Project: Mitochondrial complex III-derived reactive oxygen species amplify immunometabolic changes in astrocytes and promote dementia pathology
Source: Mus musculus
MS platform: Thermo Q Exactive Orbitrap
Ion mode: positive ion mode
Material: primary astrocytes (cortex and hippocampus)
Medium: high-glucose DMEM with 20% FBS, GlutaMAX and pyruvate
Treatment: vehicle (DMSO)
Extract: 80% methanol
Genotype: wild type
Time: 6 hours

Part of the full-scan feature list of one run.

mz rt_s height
359.930 814 6.0e4
176.037 816 1.9e5
456.840 816 6.8e4
199.032 816 6.4e4
177.050 817 2.0e5
627.200 817 7.7e4
295.996 817 5.8e4
375.114 818 4.4e4
263.087 820 1.7e5
369.249 820 1.1e5
274.014 821 3.5e5
426.007 821 4.1e4
404.025 823 3.4e5
179.128 823 8.4e4
617.157 823 4.0e4
308.108 823 3.9e4
733.104 825 1.6e5
307.585 825 1.2e5
340.080 825 1.0e5
298.187 826 1.6e5
651.114 826 3.8e4
357.249 827 3.2e5
366.096 827 3.1e5
147.113 827 2.4e5
324.086 827 7.3e4
175.119 827 6.9e4
330.073 827 6.5e4
179.048 827 6.0e4
276.119 827 5.6e4
323.078 827 5.2e4
155.118 827 4.4e4
831.081 828 7.5e4
657.124 828 7.0e4
306.075 828 6.9e4
248.142 828 5.5e4
588.073 828 5.4e4
735.100 828 5.1e4
192.050 830 1.9e5
207.081 830 8.8e4
249.071 830 6.6e4
